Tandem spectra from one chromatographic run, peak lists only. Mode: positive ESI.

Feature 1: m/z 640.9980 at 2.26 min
Mass	214.940	227.913	279.997	286.933	295.197	316.945	376.197	490.240	490.839	491.819	540.015	562.001	579.564	602.017	603.029	604.011	619.956	641.001
Abund	18	15	17	16	19	16	17	18	17	18	19	23	17	100	38	16	18	29

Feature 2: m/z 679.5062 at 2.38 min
Mass	163.041	204.971	269.998	330.172	408.343	415.977	423.789	472.227	475.984	492.035	508.105	568.284	606.210	622.028	623.020	623.032	630.719	647.842
Abund	10	11	11	10	11	10	10	11	10	10	10	10	11	100	10	11	11	11

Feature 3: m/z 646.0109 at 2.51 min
Mass	131.055	229.119	233.107	339.216	381.909	447.914	491.969	511.084	519.215	524.243	524.662	529.079	579.286	603.026	608.800	614.313	635.712	644.006
Abund	10	9	9	9	12	12	10	9	9	9	12	9	14	9	11	9	11	100

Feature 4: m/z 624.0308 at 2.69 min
Mass	393.969	455.985	475.991	477.987	540.004	558.015	622.028	624.028
Abund	3	3	3	5	12	4	100	2

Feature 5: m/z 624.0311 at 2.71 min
Mass	393.969	455.986	475.992	477.988	540.004	558.014	622.029	624.031
Abund	3	2	3	5	10	4	100	3

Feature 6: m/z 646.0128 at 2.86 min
Mass	147.117	184.080	186.915	221.090	327.224	359.257	401.001	404.179	410.211	454.242	454.412	484.029	495.822	502.750	510.423	557.185	622.052	644.006
Abund	14	17	16	12	12	12	12	13	12	12	13	14	12	12	12	13	15	100

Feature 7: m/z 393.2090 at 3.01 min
Mass	129.101	136.072	173.094	183.104	183.152	247.929	296.934	297.988	309.150	312.169	322.146	327.163	327.999	329.187	347.180	353.816	385.198	393.207
Abund	3	3	3	3	3	4	3	3	4	4	3	3	6	3	3	3	3	100

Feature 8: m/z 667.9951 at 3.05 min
Mass	152.058	177.058	203.104	287.095	296.081	337.185	359.197	438.854	540.008	543.691	588.781	619.845	622.026	622.104	623.027	624.062	624.984	643.619
Abund	10	8	7	8	8	7	10	8	15	8	8	7	100	10	20	8	7	9

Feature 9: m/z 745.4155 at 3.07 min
Mass	115.083	198.086	244.140	253.169	314.188	340.196	360.091	376.132	384.228	399.114	399.237	570.948	622.026	630.154	638.932	706.980	728.371	745.419
Abund	10	9	9	17	9	9	11	10	11	10	12	11	21	10	10	11	10	100

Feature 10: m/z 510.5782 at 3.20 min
Mass	110.070	119.048	136.076	137.077	175.115	181.109	201.086	209.100	221.095	258.112	265.118	266.119	283.146	304.159	337.196	417.244	436.224	488.280
Abund	40	33	100	25	55	28	30	33	26	26	24	51	26	26	52	30	25	57

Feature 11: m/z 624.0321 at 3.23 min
Mass	393.969	455.987	475.992	477.989	540.006	558.015	622.029	624.032
Abund	3	2	3	4	11	4	100	3

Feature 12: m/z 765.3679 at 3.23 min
Mass	110.069	155.117	175.120	209.103	266.124	337.197	365.188	408.217	436.225	437.236	622.294	643.297	651.818	652.812	677.955	696.950	739.975	765.370
Abund	16	12	22	15	17	25	21	11	11	12	13	15	12	14	11	13	11	100

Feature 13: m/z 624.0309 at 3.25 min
Mass	393.968	413.975	455.986	475.991	477.987	540.004	558.016	622.028	624.032
Abund	3	2	2	3	5	11	5	100	3

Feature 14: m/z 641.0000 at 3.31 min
Mass	133.054	176.053	185.170	197.160	235.013	301.969	338.916	375.052	455.974	461.400	523.200	540.007	547.996	550.787	582.013	589.230	602.019	627.305
Abund	24	24	25	24	24	28	27	24	29	35	24	47	28	42	41	27	100	25

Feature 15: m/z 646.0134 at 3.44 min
Mass	115.090	153.052	174.133	234.952	239.144	247.132	261.067	327.776	394.998	396.962	404.708	428.654	429.384	532.110	564.216	573.415	643.292	644.007
Abund	13	11	11	11	10	11	11	11	10	11	10	10	10	13	10	11	10	100

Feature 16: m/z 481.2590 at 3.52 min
Mass	78.956	119.052	156.095	164.120	182.042	183.147	272.164	305.152	319.085	320.801	325.154	354.404	433.758	435.981	438.238	444.900	445.832	481.260
Abund	8	7	7	8	7	7	11	7	8	8	8	8	7	7	8	9	8	100

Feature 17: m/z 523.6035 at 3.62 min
Mass	54.990	104.055	120.080	129.105	133.061	158.102	159.091	203.122	286.125	301.150	302.087	314.212	316.085	351.887	368.062	417.881	454.811	471.305
Abund	43	45	43	57	41	100	99	82	42	52	50	46	45	42	41	50	44	62

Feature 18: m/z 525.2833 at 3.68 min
Mass	130.064	159.112	177.097	181.127	187.101	195.106	199.065	219.086	284.132	309.944	328.902	350.146	372.251	400.491	431.270	445.404	482.197	525.287
Abund	15	9	8	8	8	9	9	9	10	8	9	10	9	9	8	9	8	100

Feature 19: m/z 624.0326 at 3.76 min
Mass	393.969	455.985	475.993	477.987	540.004	558.015	622.028	624.031
Abund	3	2	3	4	11	4	100	2

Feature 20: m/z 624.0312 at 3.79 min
Mass	393.970	455.986	475.993	477.988	540.005	558.016	622.029	624.032
Abund	3	3	2	5	10	4	100	2

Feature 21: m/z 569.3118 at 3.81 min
Mass	129.101	136.073	186.087	187.122	213.084	228.138	240.136	252.144	281.024	342.174	384.730	417.951	450.724	474.904	482.301	505.211	506.600	569.311
Abund	11	7	7	10	7	8	10	8	8	7	9	8	7	8	7	8	8	100

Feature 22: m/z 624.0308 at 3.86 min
Mass	393.970	455.986	475.993	477.990	540.004	558.015	622.028	624.030
Abund	3	2	3	4	13	4	100	2

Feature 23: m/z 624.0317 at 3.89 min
Mass	393.971	455.986	475.993	477.988	540.005	558.014	622.029	624.032
Abund	3	2	3	4	12	4	100	3

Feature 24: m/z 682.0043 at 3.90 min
Mass	130.107	159.091	160.094	175.117	300.160	365.185	368.694	379.183	417.235	455.245	477.988	497.260	528.283	540.276	558.023	622.026	623.027	681.995
Abund	17	100	15	19	13	16	14	17	15	14	17	17	13	16	16	86	15	14

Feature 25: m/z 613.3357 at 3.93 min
Mass	129.102	212.090	225.121	229.143	244.131	262.052	270.113	318.123	329.164	335.189	361.017	384.339	421.216	437.667	479.138	483.211	553.521	613.340
Abund	25	10	10	11	15	10	10	10	13	10	13	12	10	10	10	10	10	100

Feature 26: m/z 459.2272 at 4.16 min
Mass	110.070	120.082	129.100	130.084	136.076	146.064	147.114	166.062	192.099	195.084	198.087	200.104	207.123	213.118	235.117	237.122	283.138	397.669
Abund	100	34	25	17	65	16	15	18	34	37	15	20	24	20	31	44	16	15

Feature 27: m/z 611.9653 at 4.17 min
Mass	110.070	120.080	129.102	136.074	155.082	166.062	207.122	235.117	237.122	238.123	246.186	265.120	266.127	287.139	369.673	524.603	541.248	568.259
Abund	32	24	12	25	14	25	13	32	100	17	16	25	15	13	12	17	14	14

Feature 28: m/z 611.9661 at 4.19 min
Mass	110.071	120.080	129.099	130.089	136.074	166.060	192.099	195.090	207.120	235.120	236.119	237.122	238.128	265.119	282.133	285.134	442.882	524.259
Abund	20	17	13	14	20	15	21	12	19	35	14	100	12	27	12	11	12	11

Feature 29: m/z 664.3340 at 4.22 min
Mass	129.103	158.096	195.078	203.123	229.153	297.149	330.089	340.126	373.952	407.166	464.070	510.194	542.313	544.271	563.554	602.013	622.027	628.038
Abund	21	17	15	17	36	24	14	14	15	15	17	15	17	17	15	37	100	17

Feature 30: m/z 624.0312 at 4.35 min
Mass	393.969	475.991	477.988	540.005	558.015	622.029	624.030
Abund	2	3	4	11	3	100	3

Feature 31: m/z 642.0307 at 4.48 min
Mass	129.100	153.099	171.111	198.121	201.125	226.119	229.113	303.167	325.183	443.277	486.256	513.258	517.296	518.011	540.009	546.296	582.024	602.024
Abund	69	43	35	40	41	62	33	34	49	37	41	41	38	35	54	45	36	100

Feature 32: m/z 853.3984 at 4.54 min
Mass	120.080	192.102	235.118	237.121	238.128	265.117	441.695	480.707	589.269	599.283	610.284	622.035	647.806	663.302	695.335	695.816	721.341	853.397
Abund	54	35	72	43	50	72	47	35	50	88	53	36	52	34	66	32	34	100

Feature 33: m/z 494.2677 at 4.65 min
Mass	129.049	177.110	194.090	239.301	240.936	279.109	321.365	348.204	352.133	382.815	408.098	412.221	421.678	455.142	456.127	491.254	491.758	494.267
Abund	13	14	12	13	12	12	13	14	11	11	13	13	12	12	11	12	19	100

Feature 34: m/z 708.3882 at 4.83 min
Mass	120.082	129.103	187.112	216.130	233.163	234.169	261.158	262.163	270.141	289.156	332.198	397.210	401.213	419.226	498.253	499.273	500.287	649.987
Abund	54	36	20	20	100	17	27	18	15	16	27	29	18	36	16	16	20	15

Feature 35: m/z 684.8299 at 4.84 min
Mass	110.071	185.128	230.072	285.126	286.149	474.444	501.782	509.237	532.744	540.001	554.792	622.028	623.026	624.033	640.639	644.804	657.350	662.109
Abund	15	12	15	14	11	12	14	19	15	12	12	100	26	14	12	14	12	13

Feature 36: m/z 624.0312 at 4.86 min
Mass	393.970	455.985	475.991	477.988	540.005	558.015	622.028	624.030
Abund	3	2	2	4	12	4	100	3

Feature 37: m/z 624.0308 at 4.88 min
Mass	393.970	413.976	455.988	475.992	477.989	540.005	558.015	622.028	624.034
Abund	2	2	3	3	4	12	5	100	3

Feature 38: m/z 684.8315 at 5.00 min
Mass	129.097	131.080	136.076	201.106	212.106	216.103	232.106	251.121	341.357	353.419	370.016	503.241	507.030	564.041	600.574	622.025	623.018	637.183
Abund	12	11	11	11	12	16	12	11	12	14	12	13	12	12	12	100	20	11

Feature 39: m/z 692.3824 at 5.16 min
Mass	179.100	253.124	322.872	402.852	430.234	465.896	477.987	520.004	540.000	541.015	558.003	602.017	631.329	640.005	648.976	651.475	651.988	692.392
Abund	14	15	14	14	21	16	23	15	100	24	15	59	16	15	17	14	17	49

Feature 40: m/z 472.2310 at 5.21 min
Mass	103.053	104.050	120.062	120.079	158.097	171.112	185.090	206.099	207.107	251.119	261.160	279.113	282.145	300.152	318.162	330.177	331.185	461.224
Abund	13	20	14	34	11	23	12	27	22	100	16	52	13	16	18	30	14	14

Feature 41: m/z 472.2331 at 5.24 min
Mass	96.084	104.054	120.080	130.063	132.074	185.092	199.106	206.097	207.126	233.168	251.122	252.125	262.157	279.114	300.152	330.180	369.098	461.202
Abund	17	26	40	23	20	17	23	21	24	18	100	31	18	21	30	28	23	22

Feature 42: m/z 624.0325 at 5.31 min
Mass	393.968	455.986	475.993	477.988	540.005	558.016	622.028	624.032
Abund	3	3	3	5	13	4	100	3

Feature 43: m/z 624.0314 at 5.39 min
Mass	331.953	393.970	413.975	455.985	475.993	477.989	540.004	558.015	622.028	624.032
Abund	2	3	2	3	3	5	12	4	100	3

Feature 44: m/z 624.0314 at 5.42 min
Mass	393.968	413.975	415.973	455.986	475.992	477.989	540.005	558.015	622.028	624.030
Abund	4	2	2	3	3	6	14	5	100	3

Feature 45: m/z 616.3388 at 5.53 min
Mass	102.068	133.087	144.077	161.037	166.087	177.109	213.089	217.084	226.084	232.136	276.135	325.158	371.081	372.966	512.818	516.675	614.333	616.340
Abund	56	64	100	56	56	65	53	58	53	53	55	60	54	57	59	57	65	74

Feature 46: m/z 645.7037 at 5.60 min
Mass	107.047	120.077	124.076	133.089	144.069	144.089	173.123	177.109	188.102	200.190	217.131	299.178	313.183	537.172	589.047	643.352	644.014	645.700
Abund	18	28	18	27	18	19	23	36	21	21	18	22	28	20	18	28	100	83

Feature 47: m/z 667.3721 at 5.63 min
Mass	110.068	129.099	132.078	133.087	151.054	159.090	166.083	177.107	183.108	188.104	221.136	298.167	368.769	443.219	541.756	622.027	623.029	655.820
Abund	17	25	10	13	8	14	10	10	9	10	8	9	8	11	8	100	14	8

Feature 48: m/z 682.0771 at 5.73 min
Mass	124.081	133.085	159.091	166.089	217.134	226.147	243.136	340.982	348.149	388.475	454.264	477.979	539.993	556.884	622.029	623.030	624.338	640.091
Abund	11	17	16	10	10	14	13	10	10	10	10	13	13	10	100	24	10	10

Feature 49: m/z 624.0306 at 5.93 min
Mass	393.971	455.988	475.993	477.988	540.005	558.014	622.029	624.030
Abund	3	2	3	5	12	4	100	3

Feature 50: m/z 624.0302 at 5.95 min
Mass	393.970	413.975	455.987	475.993	477.989	540.005	558.016	622.028	624.030
Abund	3	3	4	3	5	13	4	100	3

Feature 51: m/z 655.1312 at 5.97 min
Mass	102.064	124.081	129.098	133.084	144.079	146.094	155.103	166.089	167.091	177.111	199.089	218.103	221.132	232.127	394.205	489.871	623.045	626.802
Abund	22	53	19	100	24	38	22	32	19	31	21	24	16	21	20	18	17	19

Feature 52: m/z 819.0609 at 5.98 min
Mass	110.073	120.081	171.115	199.108	200.111	209.099	221.115	266.124	282.143	300.151	318.166	319.171	337.164	337.197	365.191	436.226	465.228	622.294
Abund	20	27	20	31	11	12	20	12	39	26	100	20	14	27	22	19	15	12

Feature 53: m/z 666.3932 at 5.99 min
Mass	102.069	111.074	124.080	133.085	144.076	146.092	166.086	177.110	188.100	199.120	219.119	254.141	393.207	540.005	622.026	623.026	633.161	664.601
Abund	26	12	42	63	17	49	16	39	26	16	12	15	12	22	100	30	12	21

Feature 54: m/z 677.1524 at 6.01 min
Mass	102.066	120.083	124.079	129.072	131.068	133.084	144.075	146.090	152.056	155.101	161.041	166.093	177.111	188.105	196.091	603.047	618.974	625.478
Abund	29	12	27	12	13	100	22	38	17	14	15	26	75	14	12	13	12	12

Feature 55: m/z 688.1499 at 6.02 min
Mass	102.068	117.089	124.081	133.086	144.077	155.098	166.087	177.112	188.101	201.103	212.136	221.136	232.128	540.008	602.022	622.035	650.500	688.141
Abund	42	19	32	100	33	17	26	70	16	18	18	28	20	22	29	19	22	32

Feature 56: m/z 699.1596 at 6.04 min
Mass	102.067	124.080	131.057	133.086	144.075	146.094	155.097	166.090	171.112	175.094	177.111	199.120	210.120	219.121	221.139	232.129	622.047	641.083
Abund	61	63	19	100	24	37	14	28	14	19	58	18	18	14	35	15	13	14

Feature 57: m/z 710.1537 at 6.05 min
Mass	102.066	124.081	129.100	133.085	138.029	144.077	146.093	152.058	155.097	157.083	168.102	177.111	210.115	221.137	233.068	276.155	708.642	710.145
Abund	67	43	17	100	17	34	31	17	18	16	23	60	21	16	16	17	16	37

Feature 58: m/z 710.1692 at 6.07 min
Mass	89.059	102.066	113.057	120.085	124.081	129.101	133.086	136.079	144.076	146.093	155.099	159.100	166.088	168.108	175.097	177.112	188.102	221.136
Abund	25	28	18	27	81	21	45	18	17	24	63	24	27	23	16	100	34	24

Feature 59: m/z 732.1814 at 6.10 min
Mass	102.065	124.081	133.086	144.078	146.066	146.094	155.096	166.088	168.103	174.073	175.084	177.111	178.111	201.135	204.078	232.126	259.106	730.407
Abund	31	41	100	40	23	29	25	40	20	19	26	60	18	18	25	19	17	18

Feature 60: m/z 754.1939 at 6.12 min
Mass	102.067	113.064	124.080	133.084	134.087	137.058	144.076	146.093	155.096	166.090	175.096	177.111	201.107	221.114	221.139	249.116	262.148	752.669
Abund	57	19	63	100	22	26	62	62	23	33	38	90	31	32	33	25	25	32

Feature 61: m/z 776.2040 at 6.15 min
Mass	102.067	110.073	124.080	133.085	144.076	146.072	146.093	166.090	168.103	175.087	177.113	188.103	199.124	221.137	232.130	447.204	622.033	774.694
Abund	36	13	44	100	12	13	25	25	13	15	56	13	12	14	11	11	17	23

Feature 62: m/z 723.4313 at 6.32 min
Mass	102.065	117.090	124.080	133.086	144.075	146.093	155.098	166.089	168.105	177.112	188.101	190.120	221.136	232.129	254.139	287.153	622.015	721.222
Abund	33	18	41	100	48	23	32	33	20	71	31	19	21	19	14	14	15	19

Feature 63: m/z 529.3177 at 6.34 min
Mass	102.066	124.078	133.085	144.075	146.093	152.058	155.096	161.043	166.090	168.104	174.072	175.083	177.113	189.043	218.096	233.069	262.123	525.290
Abund	68	38	100	48	22	30	21	33	36	21	37	25	63	21	35	37	29	33

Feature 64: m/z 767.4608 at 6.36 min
Mass	102.068	124.080	133.085	144.074	146.092	155.100	166.090	177.113	188.102	205.066	210.114	221.111	240.119	265.150	300.116	309.184	349.187	426.272
Abund	28	31	100	46	48	41	31	99	42	24	24	21	23	22	25	21	22	20

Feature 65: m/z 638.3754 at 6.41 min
Mass	102.068	117.088	124.079	133.085	134.086	144.076	146.093	155.096	166.090	168.102	177.111	188.105	190.118	221.141	285.136	518.019	539.999	602.013
Abund	55	13	57	100	12	41	36	17	17	16	45	18	17	22	12	12	14	16

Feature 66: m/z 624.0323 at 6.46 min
Mass	331.954	393.972	413.977	415.973	455.987	475.993	477.988	540.006	541.005	558.016	622.029	624.034
Abund	2	4	2	2	3	4	5	15	3	6	100	3

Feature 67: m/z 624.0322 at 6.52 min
Mass	393.970	415.972	475.994	477.988	540.004	558.012	622.029	624.034
Abund	3	2	2	5	12	4	100	3

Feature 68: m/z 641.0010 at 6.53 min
Mass	124.080	129.105	133.084	144.076	166.091	168.112	177.111	188.100	211.760	254.149	266.169	301.071	399.055	428.232	433.501	437.237	569.325	602.020
Abund	48	25	100	34	77	15	30	36	15	16	17	15	16	15	16	15	15	46

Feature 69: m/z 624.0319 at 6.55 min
Mass	393.970	415.973	455.986	475.993	477.988	540.005	558.014	622.029	624.031
Abund	3	2	3	2	5	12	4	100	3

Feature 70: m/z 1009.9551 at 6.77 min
Mass	102.052	120.081	121.083	129.102	216.096	242.148	249.121	259.105	477.234	716.439	716.943	736.396	823.518	824.008	824.515	940.057	996.565	997.086
Abund	40	100	38	83	49	57	40	74	36	46	45	38	74	58	40	34	45	37

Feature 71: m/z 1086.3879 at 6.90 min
Mass	120.079	129.102	187.073	630.418	716.442	716.950	772.984	823.512	824.001	840.377	889.028	889.525	890.037	940.566	997.064	1038.588	1047.089	1048.103
Abund	100	75	28	28	61	33	33	51	81	39	42	40	33	28	31	29	54	47

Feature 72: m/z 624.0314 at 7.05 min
Mass	393.969	413.975	415.971	455.986	475.994	477.988	540.004	541.010	558.016	622.029	624.034
Abund	3	2	2	3	3	5	12	2	4	100	3

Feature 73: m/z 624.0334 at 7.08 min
Mass	393.969	413.976	455.985	475.993	477.989	540.005	558.016	622.029	624.033
Abund	3	2	3	3	6	13	5	100	3

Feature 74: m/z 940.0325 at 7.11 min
Mass	103.057	120.080	129.102	136.073	159.078	187.141	215.141	216.097	242.150	243.132	259.108	299.132	414.225	716.442	716.940	772.972	823.510	824.000
Abund	27	100	62	26	23	24	26	37	23	24	29	26	23	29	37	24	44	29

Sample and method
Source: Homo sapiens
MS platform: maXis
Study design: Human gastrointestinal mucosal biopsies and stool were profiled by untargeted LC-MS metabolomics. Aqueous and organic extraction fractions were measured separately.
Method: aqueous extract, maXis
Material: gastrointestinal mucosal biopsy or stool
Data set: Human dataset
Repository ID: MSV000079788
